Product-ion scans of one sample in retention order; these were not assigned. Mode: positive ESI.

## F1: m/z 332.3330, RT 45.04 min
109.005 46
119.084 27
132.080 21
145.105 17
155.060 5
171.015 28
240.270 39
242.077 10
280.922 25
294.148 23
299.155 23
317.112 25
330.272 23
330.323 26
330.807 24
332.331 100

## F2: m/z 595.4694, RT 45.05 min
142.934 46
147.079 45
159.102 58
221.088 71
251.122 45
263.233 45
264.272 52
271.206 51
312.325 48
323.160 51
324.143 72
327.228 84
333.903 46
335.220 84
428.337 45
444.873 67
463.197 47
476.259 47
477.375 48
478.208 58
492.225 61
515.401 45
558.557 54
562.163 45
563.371 54
588.315 54
588.937 54
592.175 47
592.373 46
592.471 87
592.517 69
593.435 82
593.479 100
593.516 74
593.884 61
595.462 92

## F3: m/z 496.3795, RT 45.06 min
105.956 16
111.086 16
188.097 24
190.121 26
198.127 19
198.969 16
202.123 20
214.018 16
217.144 38
218.152 21
226.951 32
228.131 53
230.151 21
231.154 19
242.153 20
244.136 19
244.163 21
272.202 18
300.227 59
301.245 20
310.122 16
323.360 17
324.212 17
328.184 33
345.277 18
356.219 38
372.252 100
373.257 81
384.247 24
398.287 17
422.285 16
480.352 43
481.358 23
494.332 19
494.571 18
496.374 78

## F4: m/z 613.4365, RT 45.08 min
121.023 59
124.074 59
157.100 46
218.156 66
263.197 58
276.160 65
312.311 46
314.998 55
323.271 51
326.209 45
328.222 50
329.230 65
329.280 46
333.221 54
334.253 46
374.221 50
399.224 46
399.315 53
404.298 59
422.310 70
461.346 58
477.201 100
498.368 55
505.317 50
527.351 61
540.381 50
544.247 55
546.216 70
558.281 68
575.265 47
591.571 50
595.485 49
597.448 58
610.391 46
611.389 74
611.490 77

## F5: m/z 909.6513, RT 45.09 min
207.999 10
233.113 8
393.276 8
465.332 6
479.316 6
481.260 7
483.351 6
571.329 6
631.340 6
637.591 8
639.419 6
661.269 7
685.447 6
688.428 5
710.472 6
749.135 5
755.795 6
774.567 6
778.623 6
791.560 6
797.148 7
821.249 5
822.634 5
839.712 5
841.585 8
843.571 7
843.663 6
861.202 6
874.034 7
905.630 7
906.616 10
907.199 9
907.550 12
907.615 9
907.706 7
909.650 100

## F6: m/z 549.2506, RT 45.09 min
137.060 24
138.061 25
184.075 25
196.951 37
214.158 29
220.188 23
237.113 24
298.373 26
363.150 24
386.270 40
398.685 24
407.227 35
417.370 85
418.370 35
445.349 30
447.218 24
448.160 30
448.240 24
461.183 46
462.202 35
476.215 55
482.381 31
490.257 26
497.286 25
521.262 50
522.252 24
531.433 28
531.603 27
532.667 27
534.197 26
546.386 44
546.496 55
547.346 42
547.380 37
547.464 23
549.250 100

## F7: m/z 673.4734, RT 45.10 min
164.796 24
225.078 23
251.152 30
251.186 21
279.156 22
295.180 22
300.241 23
308.308 23
313.096 25
315.122 22
320.204 21
349.235 26
364.208 21
375.311 25
382.223 23
398.078 20
405.187 21
481.246 21
489.289 26
510.471 24
583.302 28
604.489 24
606.542 22
610.442 21
629.428 22
638.444 20
642.430 26
656.487 20
669.404 21
669.509 45
670.490 20
670.524 41
670.579 21
671.470 100
671.522 88
671.585 20

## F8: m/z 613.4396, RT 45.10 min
96.090 29
135.008 40
198.982 34
201.114 29
264.270 32
272.203 29
293.233 32
313.216 31
313.279 29
316.126 31
321.226 28
322.218 38
326.325 29
326.968 29
327.231 100
329.245 54
334.072 28
334.217 35
335.225 31
338.195 38
340.286 32
363.252 33
399.281 29
431.402 32
443.278 32
475.293 29
477.194 31
522.478 32
536.543 30
544.341 29
577.343 29
584.374 33
611.417 50
611.507 47
611.552 29
611.636 30

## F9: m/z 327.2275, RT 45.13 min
134.106 14
139.104 10
154.969 8
165.092 14
199.058 11
200.142 11
205.218 4
205.939 14
228.912 12
243.217 14
248.908 11
251.199 8
254.963 2
267.128 8
280.989 14
310.270 15
322.914 4
325.137 8
325.185 7
325.276 9
327.225 100

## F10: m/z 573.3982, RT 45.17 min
115.051 20
131.097 13
142.027 11
147.122 11
159.047 12
177.085 11
177.162 13
187.071 17
211.153 13
218.118 20
232.139 13
234.144 15
236.138 14
238.044 10
268.101 13
299.238 11
312.188 17
329.287 11
356.203 11
381.309 13
435.346 11
435.977 11
473.296 12
520.470 15
524.474 12
533.451 16
558.356 20
558.431 14
559.446 11
561.221 11
570.388 14
570.470 12
571.302 11
571.375 32
571.438 21
573.394 100

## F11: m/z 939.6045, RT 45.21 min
186.039 18
433.230 14
455.208 25
465.387 24
496.359 14
529.404 15
535.258 23
581.962 17
593.338 14
596.175 19
600.435 17
605.528 18
621.267 14
622.482 17
631.459 19
633.369 21
660.343 14
700.437 15
700.500 14
732.336 20
746.122 16
759.631 15
771.448 17
777.535 15
807.561 16
871.466 14
875.144 17
893.451 17
898.451 14
902.568 19
915.150 14
936.660 32
937.116 14
937.679 14
937.723 18
939.607 100

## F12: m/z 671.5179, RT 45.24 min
95.089 28
120.965 24
128.082 27
164.031 21
241.156 21
249.160 21
284.248 22
293.150 21
303.245 22
335.136 23
337.228 23
339.197 24
354.228 20
371.166 19
381.239 29
432.298 36
463.245 18
479.224 18
509.433 18
569.861 20
583.508 18
607.428 23
623.544 24
667.513 31
667.608 24
667.643 20
668.394 46
668.456 22
668.513 65
668.597 84
668.970 23
669.326 21
669.459 100
669.497 76
669.610 45

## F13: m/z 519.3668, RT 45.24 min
122.012 39
139.039 44
145.094 37
149.046 64
155.078 44
164.936 47
220.950 46
235.051 37
291.026 38
311.216 41
319.226 43
348.362 40
350.138 34
356.312 49
358.206 48
359.076 37
401.353 40
403.235 35
427.100 47
434.297 37
436.135 37
448.298 65
450.372 35
471.226 34
475.266 41
475.323 36
476.338 34
477.197 39
480.910 44
481.285 36
516.440 38
516.517 46
517.242 49
517.357 100
517.382 77
517.485 40

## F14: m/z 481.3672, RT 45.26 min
82.925 23
157.082 24
161.083 32
161.100 21
166.059 26
200.080 21
201.114 27
217.112 19
218.156 27
220.164 23
225.241 23
230.126 23
244.139 24
244.739 20
255.163 21
273.185 27
280.264 23
281.286 25
298.156 28
322.264 20
326.202 19
365.012 23
366.324 19
371.250 24
418.364 20
424.344 26
461.355 22
462.463 31
463.459 24
463.493 22
464.294 23
465.386 23
468.378 22
478.102 20
479.354 33
481.362 100

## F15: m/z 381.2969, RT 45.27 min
98.987 43
114.065 37
135.118 35
147.115 50
288.965 60
292.120 41
292.304 32
297.257 21
321.233 49
360.049 41
361.246 36
363.256 32
368.844 12
377.162 21
379.181 47
379.284 100
381.296 57

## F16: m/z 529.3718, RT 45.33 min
105.070 8
147.082 17
164.010 10
165.097 10
179.140 10
203.124 11
213.097 7
218.104 9
223.847 11
232.121 13
244.024 9
246.079 10
249.104 9
261.144 9
277.169 10
281.156 9
299.242 10
314.819 13
327.219 10
328.236 17
354.243 10
373.326 10
418.214 10
431.302 27
437.199 10
452.261 11
460.348 9
463.213 8
464.212 11
485.386 7
526.330 18
527.270 8
527.376 9
527.453 7
529.373 100

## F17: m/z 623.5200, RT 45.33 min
137.063 67
186.112 58
188.068 80
193.061 41
194.994 42
232.121 47
245.128 41
255.205 66
308.186 55
328.253 52
342.174 43
355.131 69
378.345 39
393.181 44
417.372 37
417.442 40
418.377 37
455.213 47
474.764 54
487.226 45
529.816 46
543.242 40
554.310 40
554.464 41
604.422 51
611.429 48
620.465 53
620.946 52
621.293 41
621.331 74
621.382 56
621.420 83
621.500 100
621.585 42
621.932 40
623.524 79

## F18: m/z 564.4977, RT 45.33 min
120.965 31
137.058 26
151.076 30
152.057 27
161.136 29
164.008 24
165.087 30
176.988 26
203.175 26
206.036 25
220.953 25
223.140 35
252.180 26
255.087 33
258.161 25
263.159 24
267.119 34
271.121 29
294.104 24
309.241 25
364.188 29
365.210 28
406.817 30
422.147 27
431.406 27
459.431 25
517.291 25
535.263 27
544.501 39
547.521 26
549.298 27
550.445 25
561.419 60
562.425 35
562.869 28
564.497 100

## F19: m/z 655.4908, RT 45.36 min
117.088 19
121.111 14
161.128 15
177.165 15
202.136 15
203.177 16
215.098 19
232.130 16
261.137 14
275.137 19
279.168 16
282.310 14
308.335 15
319.224 14
320.223 17
345.247 16
347.201 14
360.252 15
372.292 13
375.896 12
495.699 15
510.471 15
521.273 13
634.695 15
644.400 13
651.659 13
652.289 13
652.389 13
652.528 30
653.352 22
653.415 19
653.429 17
653.453 17
653.524 23
653.790 16
655.491 100

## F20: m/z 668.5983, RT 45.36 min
163.148 32
164.008 32
172.926 27
202.119 31
238.250 34
256.072 35
277.228 29
279.232 41
280.263 30
299.138 37
301.872 45
311.296 28
311.865 30
335.238 32
350.242 36
380.260 28
399.335 32
408.338 31
409.379 35
468.304 29
476.203 28
524.474 39
575.389 30
589.773 30
598.469 29
602.522 38
603.430 28
635.397 32
636.901 27
647.615 29
664.476 32
665.399 49
665.505 88
666.507 43
666.634 31
668.596 100

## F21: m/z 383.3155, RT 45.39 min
100.079 37
151.153 42
184.091 28
224.010 25
226.179 16
287.108 21
287.155 33
297.113 22
323.260 32
338.335 40
341.181 17
366.297 12
366.975 22
367.291 22
381.257 25
381.298 48
381.344 18
383.310 100

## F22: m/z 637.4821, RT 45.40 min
135.121 14
168.061 18
188.079 16
190.088 14
202.122 19
211.058 17
247.829 24
267.913 19
286.237 13
295.235 13
311.301 15
332.224 15
334.141 16
335.232 16
353.247 26
355.266 20
357.259 20
363.184 13
408.745 15
418.303 15
453.332 17
464.247 16
503.250 18
535.263 14
566.326 15
569.316 16
571.215 15
603.519 16
616.455 18
626.423 23
634.368 14
634.490 27
635.380 18
635.419 18
635.465 28
637.479 100

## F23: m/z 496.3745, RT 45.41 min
122.063 43
143.084 41
151.046 61
158.957 39
167.070 40
178.159 38
185.125 40
218.148 39
226.947 58
227.953 41
240.126 41
254.154 51
281.223 50
300.249 48
301.234 41
303.152 50
322.378 41
324.241 43
328.199 50
340.234 44
352.255 44
357.203 47
362.928 46
385.304 45
390.292 40
431.361 52
453.306 55
465.349 51
475.328 41
477.459 40
481.380 42
483.325 39
494.258 51
494.289 42
494.351 63
496.379 100

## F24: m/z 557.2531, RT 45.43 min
108.083 21
134.064 19
146.980 21
167.974 14
174.129 21
175.146 16
197.979 14
217.215 20
226.958 18
243.118 16
259.985 21
264.254 17
265.267 17
298.214 18
351.252 16
353.242 17
408.085 15
411.349 17
420.877 14
430.036 17
474.444 16
482.066 18
485.259 16
499.310 19
525.331 20
533.994 18
543.075 16
553.862 15
554.369 18
554.482 20
554.525 15
555.253 18
555.337 31
555.398 32
555.454 17
557.248 100

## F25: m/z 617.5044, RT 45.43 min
137.055 31
157.072 28
164.923 35
205.098 31
209.116 33
216.138 32
244.090 28
277.278 40
319.216 26
337.237 43
338.227 31
351.244 26
391.291 27
463.296 26
475.440 34
483.202 31
485.338 30
518.390 39
530.439 30
549.320 28
554.267 34
558.329 27
574.422 33
577.706 32
597.482 26
601.414 26
601.498 31
603.475 36
604.550 28
614.428 59
614.466 56
614.512 29
615.349 36
615.449 100
615.488 82
615.540 40

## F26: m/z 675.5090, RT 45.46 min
117.086 17
150.072 25
158.962 17
171.132 18
293.219 22
341.196 18
358.293 19
397.288 22
399.244 20
419.284 20
419.369 26
433.299 18
474.331 18
477.259 20
531.440 18
537.482 32
542.834 22
546.462 22
548.817 19
549.479 24
587.516 17
590.471 18
605.484 19
608.379 20
633.404 19
652.147 22
671.504 18
671.601 24
672.464 56
672.512 29
672.921 19
673.339 20
673.460 38
673.505 39
673.533 59
675.516 100

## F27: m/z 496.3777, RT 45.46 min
114.099 25
122.063 29
165.112 31
167.070 27
174.121 35
186.096 25
198.971 27
201.119 29
204.060 37
205.198 31
218.148 38
219.164 26
226.120 29
226.953 49
269.177 28
270.303 31
300.233 39
314.237 27
323.186 31
323.357 32
385.186 31
431.067 29
438.305 30
453.276 26
453.318 27
458.136 27
459.337 26
461.530 27
464.346 30
477.394 31
480.352 41
493.321 39
493.396 31
494.346 72
494.380 56
496.374 100

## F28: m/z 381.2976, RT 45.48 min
107.083 47
143.891 6
154.946 23
171.065 39
213.166 28
243.943 41
281.222 35
312.164 33
313.204 31
324.341 6
366.232 28
367.226 25
369.795 16
379.138 25
379.199 9
379.257 33
379.335 49
381.298 100

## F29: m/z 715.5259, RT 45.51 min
161.130 34
184.076 25
185.060 29
197.973 30
198.200 36
237.217 32
266.294 25
267.212 24
272.268 27
306.263 29
316.139 24
359.746 29
376.293 26
392.309 26
411.074 29
438.325 30
461.269 35
538.251 25
556.531 100
556.590 28
561.371 34
574.490 28
579.247 35
579.283 26
579.421 25
628.603 42
646.471 26
648.653 32
649.163 29
671.172 25
711.585 37
712.497 43
713.478 45
713.534 43
713.978 25
715.519 27

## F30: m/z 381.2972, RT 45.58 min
106.941 41
125.062 6
135.114 41
155.878 40
158.964 46
223.163 36
257.263 28
265.260 36
281.142 22
284.258 39
287.297 9
333.228 29
335.326 25
338.355 31
340.032 42
348.054 29
360.668 58
378.337 22
379.157 24
379.244 31
379.292 25
381.297 100

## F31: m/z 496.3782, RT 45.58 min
167.077 34
176.961 30
185.139 33
188.106 35
200.102 36
201.006 33
201.113 33
202.124 33
225.146 29
226.951 100
230.150 39
243.174 29
266.248 43
279.149 33
291.142 33
310.206 36
314.236 32
362.917 51
382.129 31
395.166 44
429.314 36
432.356 37
440.255 33
440.314 30
442.269 31
450.359 40
453.331 34
457.332 30
478.166 33
480.353 48
482.306 33
493.376 43
494.354 60
494.382 36
494.553 31
496.383 90

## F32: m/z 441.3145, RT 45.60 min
75.914 31
136.121 17
140.991 31
149.133 29
161.100 20
163.110 31
167.001 31
180.077 34
185.131 30
187.103 25
191.175 27
221.183 20
225.169 28
246.222 12
294.288 19
339.288 20
346.234 27
371.168 39
372.167 38
377.254 22
390.177 35
396.372 24
399.180 22
401.368 28
414.974 22
415.221 31
422.358 22
423.368 40
427.359 25
427.428 23
438.254 12
438.296 25
439.158 16
439.217 41
439.392 21
441.308 100

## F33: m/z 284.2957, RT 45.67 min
121.102 22
158.161 36
206.087 29
209.193 24
228.885 23
256.126 23
282.094 24
284.295 100

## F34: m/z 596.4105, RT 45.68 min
95.083 50
133.092 48
146.975 36
183.138 50
188.068 51
204.101 100
205.090 41
257.072 47
260.203 45
264.274 40
279.230 48
300.141 47
326.120 44
327.198 54
327.230 56
337.296 54
340.355 92
348.162 56
349.172 54
350.153 43
353.241 43
355.262 42
376.201 41
390.215 41
409.279 37
444.375 45
446.251 41
449.693 59
527.377 46
577.434 39
589.832 40
593.343 51
593.440 57
593.459 41
594.889 54
596.402 94

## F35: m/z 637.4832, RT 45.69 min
158.957 13
158.974 15
167.888 13
184.075 18
219.053 13
221.227 14
226.951 16
232.120 14
281.092 15
284.127 13
320.107 14
337.188 15
337.265 15
341.213 16
342.305 15
355.186 16
355.264 13
357.242 13
359.211 14
385.310 13
391.262 16
398.774 16
416.250 17
430.905 14
497.147 13
550.279 14
612.391 13
618.458 14
620.611 13
634.133 23
634.466 22
634.984 19
635.149 32
635.496 22
635.533 28
637.481 100

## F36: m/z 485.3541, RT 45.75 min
119.004 52
133.092 37
184.073 43
195.095 42
200.080 36
207.102 35
210.106 69
214.041 33
215.069 42
226.949 33
263.217 46
275.107 43
295.228 49
326.303 39
336.099 39
358.218 29
369.291 33
395.147 32
407.347 47
413.328 47
415.279 33
443.747 46
445.277 47
446.200 34
447.285 52
465.323 39
471.296 40
478.384 57
482.289 29
482.356 54
482.398 33
482.800 37
483.265 56
483.302 100
483.351 74
483.788 39

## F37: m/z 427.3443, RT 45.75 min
107.050 39
116.085 18
135.112 27
147.110 27
157.097 35
161.125 38
165.090 32
175.141 32
177.123 23
203.144 19
221.036 49
221.228 42
225.152 28
226.957 26
231.210 22
249.183 25
260.068 22
283.197 32
289.259 35
297.271 29
303.228 19
325.327 24
358.139 22
367.852 26
386.178 34
399.340 24
409.384 31
412.362 20
425.135 30
425.294 45
425.376 69
427.349 100

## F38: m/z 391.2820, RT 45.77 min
98.981 12
111.026 2
124.995 16
127.038 18
155.007 16
164.031 10
174.124 10
185.029 17
239.249 15
245.901 9
280.233 11
304.126 12
319.170 13
328.909 19
331.267 14
350.708 5
377.267 10
389.228 19
389.283 14
389.362 12
391.280 100

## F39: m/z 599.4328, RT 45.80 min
158.967 29
197.015 27
204.103 79
230.757 24
233.158 29
237.153 27
239.243 26
254.141 27
255.106 26
264.270 27
315.186 25
318.133 29
323.196 29
325.216 35
333.040 40
337.149 29
340.363 29
364.245 36
412.383 31
444.262 27
461.355 28
487.302 29
498.417 30
512.317 44
517.363 24
518.861 29
532.222 29
570.740 27
584.416 25
596.391 56
596.465 69
596.560 26
597.395 25
597.433 41
597.485 100

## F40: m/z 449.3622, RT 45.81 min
135.003 31
171.099 27
175.109 32
187.041 13
203.149 37
229.803 37
230.138 37
245.222 34
298.177 38
319.152 31
323.211 22
326.170 25
339.281 30
347.294 27
374.248 36
378.209 16
379.169 23
379.223 25
380.316 32
381.301 48
381.339 23
382.288 29
383.331 18
446.289 26
446.364 36
447.142 16
447.282 45
447.342 43
447.365 100

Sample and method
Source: Mus musculus
Acquired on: maXis
Study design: Mass spectrometry of mouse samples from a maternal immune stimulation model of autism. Samples cover feces, intestine, cecum, brain and serum, plus plant feed and control runs.
Material: feces
Data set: Autism MIA mouse model 20140808
Keywords: proteomics
